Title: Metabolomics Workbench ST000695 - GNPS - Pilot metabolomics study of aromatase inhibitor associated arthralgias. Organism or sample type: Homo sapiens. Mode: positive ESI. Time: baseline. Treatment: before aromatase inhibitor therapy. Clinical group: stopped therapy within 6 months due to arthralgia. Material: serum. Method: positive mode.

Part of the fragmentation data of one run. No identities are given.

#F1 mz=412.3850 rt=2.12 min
59.0631/55
87.0459/4
97.0804/3
100.1114/8
134.0707/3
149.0243/6
175.1358/4
217.0186/13
218.0168/9
218.0282/9
232.9788/3
250.9901/6
265.1579/2
293.0045/12
296.6860/3
310.9741/6
311.0139/14
352.0380/2
352.0558/3
367.2506/4
377.3362/10
395.2646/22
395.3934/4
412.3894/100

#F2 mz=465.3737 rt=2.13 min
89.0596/18
112.9992/7
117.0084/5
133.0852/14
147.0219/22
162.1016/17
195.0401/33
213.0549/56
220.1248/18
223.0611/5
223.1422/10
225.0680/6
228.9948/5
231.0771/8
235.1488/39
259.0134/100
283.1710/71
299.0591/6
331.1419/23
392.1717/7
405.1672/5
409.1192/12
412.3333/9
430.3455/12
433.7498/5
434.2585/14
448.2272/74
465.3756/31

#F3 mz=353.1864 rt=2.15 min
55.0564/2
55.0660/2
57.0719/1
57.0761/1
67.0557/1
83.0509/11
83.0877/2
109.1047/3
110.1084/1
119.0870/1
137.1263/4
147.0814/2
147.1148/3
148.8941/2
159.0200/2
159.0321/1
211.0483/2
215.0881/2
232.9815/3
250.9970/1
293.0093/1
297.1337/2
311.0160/1
318.2916/2
336.2961/13
336.3283/4
353.1895/100

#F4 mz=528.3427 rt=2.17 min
89.0615/8
104.1095/6
133.0880/50
134.0865/29
176.0972/11
178.1162/33
242.0758/10
321.0219/20
327.2006/50
328.2007/63
329.2061/97
377.0736/4
455.1485/9
469.2699/52
472.0980/49
511.1870/100
511.2147/23
511.4105/23
511.4517/14
528.3484/87

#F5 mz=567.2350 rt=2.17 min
59.0620/13
195.0337/2
509.3664/5
532.4311/2
567.2380/100

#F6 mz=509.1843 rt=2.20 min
104.1073/24
147.0196/3
184.0768/14
223.0553/14
241.0582/5
271.1938/5
321.0313/9
322.0508/6
323.0262/10
324.0210/6
377.0905/3
379.0934/26
380.0789/3
380.0994/15
397.0543/5
436.1588/24
453.1172/14
492.2217/65
509.1847/100

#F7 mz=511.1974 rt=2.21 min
104.1081/11
105.1094/3
124.9972/4
184.0718/61
185.0763/14
328.2943/5
455.1355/40
473.1448/5
493.3466/21
511.1989/100

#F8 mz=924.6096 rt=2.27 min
195.1226/26
377.3255/58
394.3539/100
531.2658/5
924.6116/12

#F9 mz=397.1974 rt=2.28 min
101.0591/5
119.0867/53
133.0753/7
149.0250/11
150.0242/8
160.9923/6
173.1041/4
175.0070/6
197.1287/11
207.0996/6
277.0240/9
295.0372/4
295.1924/17
296.2006/77
313.2060/19
314.2103/22
315.1595/31
315.1736/6
332.2278/10
333.1896/4
352.3151/6
356.1907/14
356.2273/21
379.3159/12
380.2130/12
380.2882/8
380.3305/22
397.2022/100

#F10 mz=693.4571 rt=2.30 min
377.1966/3
395.2139/1
573.4153/21
591.3949/1
591.4290/3
633.4311/25
651.4404/9
693.4508/100

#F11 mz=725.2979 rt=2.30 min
116.9703/10
195.0364/99
725.3030/100

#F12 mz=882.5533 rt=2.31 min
195.1219/30
334.3001/5
350.3221/8
351.3251/5
377.3250/78
394.3535/100
531.2755/14
532.2761/38
533.2661/6
533.2842/23
548.3109/6
549.2900/9
549.3113/8
550.2949/11
865.3967/6
882.5471/14

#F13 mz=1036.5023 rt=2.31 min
119.0843/4
531.2714/100
548.3004/44
1036.5046/32

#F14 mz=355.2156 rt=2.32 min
295.1935/100
313.2040/35
355.2104/5

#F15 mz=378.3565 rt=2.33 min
134.0954/4
151.0962/15
195.1319/8
238.1336/2
279.0957/6
282.9905/1
318.1770/3
318.1927/7
324.2259/1
343.2939/4
361.2313/6
378.3559/100

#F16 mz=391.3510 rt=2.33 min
59.0639/60
71.0894/3
95.0806/6
148.9860/4
149.0237/34
167.0333/12
279.1555/3
373.3089/12
391.3496/100

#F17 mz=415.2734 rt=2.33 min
119.0861/5
295.1946/100
313.2040/42
331.2111/5
355.2151/24
373.2239/7

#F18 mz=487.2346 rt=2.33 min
149.0377/9
151.0525/16
217.0966/28
217.1057/7
232.9816/12
235.1079/100
250.9876/4
281.0642/34
281.0782/41
299.0232/13
324.9169/37
427.0005/5
430.0858/16
445.0276/27
446.1120/11
464.1371/41

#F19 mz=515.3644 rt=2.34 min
59.0636/10
247.1690/22
265.1762/32
273.1771/23
291.1913/13
455.1778/9
456.2850/7
498.4168/2
515.3636/100

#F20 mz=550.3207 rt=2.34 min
119.0858/24
120.0882/8
133.0649/4
237.1590/6
356.2865/5
399.2062/5
413.1931/6
490.2222/8
533.2806/100

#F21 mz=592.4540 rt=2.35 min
59.0628/22
119.0847/12
184.0668/4
277.2166/12
279.2240/9
279.2411/9
295.1931/60
313.2061/41
339.2622/19
340.2610/8
356.2833/8
389.3289/11
389.3558/6
413.3420/11
415.3629/13
445.3239/7
461.3652/5
472.1389/7
495.0700/7
521.4263/9
532.3031/7
532.3210/7
539.4465/12
551.4290/77
557.4482/100
557.4739/23
575.4669/96

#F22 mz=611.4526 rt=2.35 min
280.2385/7
295.1936/75
313.2042/34
355.2177/15
404.3542/5
551.4323/100
558.4513/9
569.4324/8
576.4636/23
594.4838/21
611.4463/21

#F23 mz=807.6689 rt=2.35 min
295.0028/6
295.1929/75
313.2031/44
313.2236/9
489.2246/8
490.2256/39
491.2267/25
511.1890/9
551.4235/49
551.4399/92
569.4384/32
569.4908/9
687.3563/17
747.3522/10
747.4294/10
807.6722/100

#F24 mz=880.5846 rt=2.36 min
119.0841/5
151.0968/4
333.2966/6
350.3257/10
397.1977/6
411.1794/5
531.2719/100
548.2962/44
820.5596/6
880.5944/16

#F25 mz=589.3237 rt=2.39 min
59.0629/10
311.2625/1
531.2788/1
589.3232/100

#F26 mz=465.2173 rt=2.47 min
119.0862/6
197.0715/5
220.1243/35
223.1495/20
235.1476/98
236.1206/4
237.1630/14
281.1054/7
313.1357/6
331.1443/100

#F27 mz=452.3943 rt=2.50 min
89.0596/14
133.0855/26
177.1075/5
239.1488/92
298.3040/7
399.3270/5
417.3308/9
435.2849/6
435.3672/55
452.3911/100

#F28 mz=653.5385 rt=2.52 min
59.0633/11
184.0733/3
185.0747/1
310.9595/1
371.1984/3
371.2293/16
487.2661/3
524.1614/6
524.3602/2
524.3828/2
525.3776/5
543.3376/9
580.2209/9
636.2845/10
636.3079/8
653.5453/100

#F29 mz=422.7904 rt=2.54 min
56.9655/3
86.0985/3
104.1076/9
112.9896/10
124.9986/3
133.0866/2
136.9295/4
180.9544/5
184.0742/33
192.9543/5
192.9684/3
210.9676/7
224.0980/6
236.9799/7
240.0289/3
240.1016/11
280.7704/6
296.0582/13
321.2088/60
323.2255/13
339.2165/10
341.2402/9
359.2412/3
381.2365/4
381.2502/3
422.7897/100

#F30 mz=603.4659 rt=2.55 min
321.2100/100
339.2202/27
603.4628/72
